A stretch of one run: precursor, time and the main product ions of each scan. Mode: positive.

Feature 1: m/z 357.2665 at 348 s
107.050(4)
137.056(15)
268.994(4)
341.018(5)
357.262(100)

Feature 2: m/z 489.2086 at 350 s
239.005(9)
360.210(4)
373.909(2)
397.346(5)
429.369(9)
453.224(15)
489.202(100)

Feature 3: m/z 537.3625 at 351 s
73.064(7)
173.094(13)
191.101(8)
209.111(13)
231.138(11)
251.126(5)
257.225(23)
281.171(47)
297.105(14)
537.355(100)

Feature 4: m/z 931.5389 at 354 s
113.052(16)
286.989(50)
357.204(11)
357.728(5)
359.073(2)
360.065(5)
412.354(5)
432.081(6)
542.993(9)
647.242(7)
654.542(6)
718.449(7)
743.607(6)
931.529(100)

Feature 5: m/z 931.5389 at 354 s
147.066(5)
263.093(7)
360.070(5)
375.100(10)
433.366(13)
450.126(1)
589.341(3)
627.557(5)
859.474(3)
931.528(100)

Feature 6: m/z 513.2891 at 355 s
89.060(100)
138.908(36)
371.224(40)
371.248(18)

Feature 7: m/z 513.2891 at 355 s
111.116(2)
201.158(3)
307.145(4)
327.208(8)
371.164(2)
513.281(100)

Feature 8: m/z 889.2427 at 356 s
73.047(42)
107.050(11)
161.081(20)
184.073(51)
203.183(10)
207.033(5)
221.085(54)
246.229(16)
267.004(19)
281.047(19)
282.051(17)
295.112(14)
341.019(40)
341.304(27)
342.305(8)
355.070(84)
356.068(34)
369.118(5)
415.039(28)
429.050(3)
429.089(100)
430.091(18)
549.042(6)
578.122(8)
628.539(30)
629.546(9)
830.570(21)
831.574(22)

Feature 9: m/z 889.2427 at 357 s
131.071(7)
184.072(11)
185.070(3)
221.086(13)
281.050(30)
292.142(7)
295.106(12)
341.017(11)
341.178(1)
355.069(56)
356.073(3)
415.032(2)
429.090(100)
429.217(4)
429.455(3)
430.089(7)
503.111(12)
504.111(13)
627.537(7)
628.530(6)
629.552(11)
830.570(32)
830.933(3)
831.570(31)

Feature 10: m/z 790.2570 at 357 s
73.047(18)
83.087(17)
147.065(38)
205.047(31)
221.083(3)
223.060(9)
237.079(22)
266.996(11)
281.047(35)
282.051(8)
295.100(9)
311.100(7)
341.018(38)
342.016(11)
351.874(6)
355.071(100)
356.071(11)
368.262(9)
371.100(68)
372.098(19)
385.111(6)
415.035(8)
429.088(41)
445.121(20)
493.192(7)
503.106(10)
519.131(12)
526.960(5)
537.034(13)
577.687(16)
605.542(8)
621.495(4)
643.467(8)
649.501(10)
777.523(16)
790.261(5)

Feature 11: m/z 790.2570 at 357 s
223.067(6)
237.079(9)
238.075(5)
281.049(20)
297.083(12)
311.095(7)
355.070(38)
356.066(7)
360.204(18)
371.102(100)
372.109(6)
429.090(9)
444.774(5)
445.119(40)
445.874(4)
503.108(26)
519.139(7)
520.147(11)
538.965(5)
593.160(10)
713.085(17)
732.540(10)
741.199(6)
755.208(11)
773.547(7)
790.248(27)

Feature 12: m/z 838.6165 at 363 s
86.094(6)
184.073(89)
653.545(4)
697.520(5)
698.530(1)
713.206(1)
719.465(1)
756.556(3)
779.536(3)
780.553(100)
781.557(10)
816.534(2)

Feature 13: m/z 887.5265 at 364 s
86.095(4)
146.971(14)
175.098(9)
184.073(21)
293.811(5)
550.028(3)
619.475(6)
627.532(6)
645.497(7)
720.474(10)
743.465(7)
744.470(4)
746.476(15)
778.532(9)
782.565(4)
783.475(8)
802.534(100)
802.813(3)
803.529(26)
804.556(14)
805.552(36)
806.554(3)
828.535(5)
829.549(5)
830.560(8)
833.494(6)
867.523(5)

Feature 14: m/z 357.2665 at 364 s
89.058(15)
111.080(15)
142.084(6)
255.169(4)
257.066(5)
357.262(100)

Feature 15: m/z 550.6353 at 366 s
89.058(16)
104.991(9)
107.049(20)
250.181(8)
255.117(6)
302.216(8)
342.017(2)
550.628(100)

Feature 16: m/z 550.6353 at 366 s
99.050(3)
201.128(12)
265.106(7)
469.152(7)
514.498(3)
550.629(100)

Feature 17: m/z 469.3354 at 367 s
81.068(100)
133.086(94)
133.135(74)
214.155(48)

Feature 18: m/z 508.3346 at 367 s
64.975(19)
75.042(11)
85.067(28)
95.087(33)
191.105(25)
209.117(28)
251.165(100)

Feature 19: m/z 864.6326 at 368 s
121.050(2)
131.086(1)
184.073(95)
194.112(4)
360.105(2)
519.311(2)
679.564(3)
778.525(1)
779.537(3)
782.472(9)
804.550(2)
805.558(1)
806.569(100)
807.565(12)
828.532(2)
829.541(2)

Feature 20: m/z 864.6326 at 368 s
184.072(11)
355.069(2)
476.004(2)
680.568(2)
782.465(3)
806.569(100)
807.572(19)

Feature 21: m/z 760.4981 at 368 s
73.047(14)
74.047(11)
120.965(4)
137.128(4)
145.994(4)
164.007(22)
174.038(7)
185.082(6)
221.079(8)
223.062(17)
224.063(3)
267.000(15)
281.051(15)
282.053(4)
297.085(10)
297.276(4)
298.085(8)
313.274(6)
324.163(3)
341.021(8)
355.071(100)
356.070(11)
371.101(29)
429.087(5)
430.084(6)
434.240(4)
475.004(3)
489.054(5)
505.088(4)
547.334(5)
563.076(7)
564.077(3)
619.471(32)
620.472(9)
717.448(35)
760.489(88)

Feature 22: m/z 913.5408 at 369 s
359.070(3)
645.493(14)
648.514(5)
649.519(3)
668.480(8)
769.479(21)
782.572(4)
828.553(100)
829.091(4)
829.555(30)
830.564(8)
831.565(9)
855.562(9)
856.571(2)
913.531(17)

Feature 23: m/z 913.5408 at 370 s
146.982(4)
233.152(7)
484.392(2)
778.530(5)
808.564(6)
828.554(29)
829.556(10)
831.558(8)
855.576(1)
913.532(100)

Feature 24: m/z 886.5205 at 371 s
184.070(4)
645.487(4)
679.561(3)
769.476(16)
770.488(4)
804.475(3)
804.550(5)
828.551(100)
829.554(18)
886.510(30)

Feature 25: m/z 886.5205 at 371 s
645.487(4)
769.475(4)
804.544(10)
828.553(23)
829.554(3)
886.509(100)

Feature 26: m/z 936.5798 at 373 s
89.060(3)
121.065(1)
649.523(2)
671.502(4)
795.491(20)
796.495(2)
808.471(2)
810.520(2)
830.562(1)
854.566(100)
855.569(11)
920.547(4)
936.572(6)

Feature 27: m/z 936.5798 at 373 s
89.059(9)
671.505(9)
795.488(7)
828.554(5)
854.565(73)
855.571(15)
858.512(2)
936.570(100)

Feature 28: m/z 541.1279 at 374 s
73.045(6)
133.083(6)
147.068(13)
148.063(2)
149.067(3)
150.065(13)
210.025(6)
226.061(2)
251.101(2)
270.998(3)
281.057(2)
282.054(2)
283.050(8)
283.175(2)
284.053(5)
285.042(11)
286.046(4)
328.962(1)
329.972(2)
344.006(5)
418.028(2)
508.098(4)
541.121(100)

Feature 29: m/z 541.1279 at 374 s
128.954(4)
147.065(2)
148.064(8)
173.098(3)
223.075(4)
281.052(3)
282.050(3)
283.049(9)
284.050(4)
285.041(5)
286.048(7)
301.075(4)
328.200(3)
329.958(2)
344.015(2)
346.017(1)
418.048(4)
420.032(2)
508.109(23)
509.103(1)
524.147(1)
524.389(3)
541.122(100)

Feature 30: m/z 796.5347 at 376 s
162.952(7)
184.073(15)
513.359(4)
579.266(2)
617.508(8)
625.427(5)
737.453(9)
738.454(4)
757.550(5)
761.673(7)
772.495(1)
776.739(8)
781.547(9)
796.525(100)

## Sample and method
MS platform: 6560 Q-TOF LC/MS
Study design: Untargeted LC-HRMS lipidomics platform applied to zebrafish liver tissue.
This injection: run type: pooled QC
Title: Lipidomics of zebrafish liver tissues
